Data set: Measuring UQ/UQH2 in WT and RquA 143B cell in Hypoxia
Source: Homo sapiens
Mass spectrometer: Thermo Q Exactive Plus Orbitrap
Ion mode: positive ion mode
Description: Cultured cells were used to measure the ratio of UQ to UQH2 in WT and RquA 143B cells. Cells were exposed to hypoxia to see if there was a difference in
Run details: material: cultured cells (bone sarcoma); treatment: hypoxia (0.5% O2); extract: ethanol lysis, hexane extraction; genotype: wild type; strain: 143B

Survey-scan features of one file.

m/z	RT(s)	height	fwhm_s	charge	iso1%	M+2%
741.551	226	5.3e4	12	-	-	-
723.559	226	7.3e4	2	-	-	-
826.653	226	3.7e4	1	-	-	-
738.537	226	4.1e4	5	-	-	-
888.555	226	4.0e4	1	-	-	-
727.558	226	5.2e4	16	-	-	-
887.553	226	5.3e4	8	-	-	-
758.051	226	3.7e4	1	-	-	-
774.047	226	3.7e4	1	-	-	-
703.320	227	4.8e4	3	-	-	-
828.673	227	4.0e4	5	-	-	-
634.474	227	3.7e4	6	-	-	-
818.719	227	4.2e4	3	-	-	-
765.548	227	4.0e4	1	-	-	-
863.641	227	5.3e4	3	-	-	-
802.643	227	1.4e5	3	-	-	-
664.457	227	4.3e4	1	-	-	-
760.219	227	3.9e4	1	1	59	-
606.553	227	6.3e4	1	-	-	-
772.068	227	3.9e4	2	-	-	-
884.625	228	5.8e4	3	-	-	-
802.649	228	1.1e5	1	-	-	-
773.065	228	3.6e4	1	-	-	-
631.630	228	9.3e4	0	-	-	-
601.522	228	7.1e4	1	-	-	-
664.447	228	1.2e5	0	-	-	-
818.591	228	9.7e4	5	-	-	-
647.456	228	7.5e4	1	-	-	-
760.050	228	4.6e4	5	-	-	-
611.603	228	4.1e4	3	-	-	-
606.546	228	8.3e4	1	-	-	-
712.495	228	1.2e5	7	-	-	-
760.874	228	9.2e4	1	-	-	-
885.614	228	4.4e4	5	-	-	-
777.562	229	6.4e4	1	-	-	-
859.598	229	6.4e4	11	-	-	-
631.622	229	4.9e4	0	-	-	-
860.503	229	3.9e4	2	-	-	-
760.298	229	1.2e5	5	1	53	-
732.339	229	7.3e4	14	-	-	-
758.278	229	3.9e4	13	-	-	-
664.452	229	1.3e5	1	-	-	-
647.456	229	9.8e4	1	-	-	-
680.480	229	6.5e4	1	-	-	-
726.561	229	1.6e5	13	-	-	-
740.555	229	1.1e5	14	1	53	-
731.578	229	9.8e4	2	-	-	-
777.550	229	5.4e4	2	-	-	-
761.875	229	5.2e4	6	-	-	-
714.534	229	4.2e4	10	-	-	-
831.569	229	1.2e5	7	-	-	-
854.564	229	5.0e4	3	-	-	-
738.539	229	4.0e4	3	-	-	-
846.644	230	6.1e4	1	-	-	-
741.549	230	6.0e4	6	-	-	-
606.555	230	5.6e4	6	-	-	-
828.538	230	3.9e4	1	-	-	-
786.899	230	6.7e4	1	-	-	-
679.541	230	4.5e4	5	-	-	-
760.807	230	7.9e4	1	-	-	-
803.637	230	6.6e4	7	-	-	-
713.501	230	6.2e4	7	-	-	-
732.773	230	5.0e4	1	-	-	-
631.628	230	6.4e4	2	-	-	-
626.603	230	4.4e4	1	-	-	-
761.038	230	4.2e4	25	-	-	-
740.561	230	8.5e4	1	-	-	-
731.587	231	8.4e4	2	-	-	-
777.557	231	5.7e4	2	-	-	-
818.718	231	5.4e4	1	-	-	-
703.320	231	4.7e4	1	-	-	-
765.603	231	4.6e4	2	-	-	-
601.521	232	4.7e4	1	-	-	-
680.483	232	3.6e4	3	-	-	-
761.300	232	5.8e4	1	-	-	-
765.613	232	4.0e4	2	-	-	-
846.631	232	6.8e4	6	-	-	-
882.600	232	4.1e4	2	-	-	-
732.337	233	8.1e4	6	-	-	-
865.640	233	5.2e4	3	-	-	-
826.646	233	7.0e4	5	-	-	-
761.037	233	3.7e4	1	-	-	-
760.809	233	8.8e4	5	-	-	-
863.660	233	7.1e4	1	-	-	-
761.874	233	5.1e4	2	-	-	-
887.555	233	3.6e4	1	-	-	-
866.660	233	7.0e4	8	-	-	-
723.597	233	5.9e4	8	-	-	-
608.472	233	4.5e4	7	-	-	-
758.852	233	3.9e4	1	-	-	-
884.617	233	8.1e4	7	-	-	-
805.575	233	5.4e4	1	-	-	-
786.901	233	7.4e4	3	-	-	-
760.297	234	1.3e5	15	-	-	-
702.549	234	1.2e5	6	-	-	-
732.285	234	8.4e4	17	-	-	-
731.584	234	1.1e5	4	-	-	-
732.826	234	7.6e4	23	-	-	-
703.829	234	6.5e4	14	-	-	-
859.598	234	5.7e4	8	-	-	-
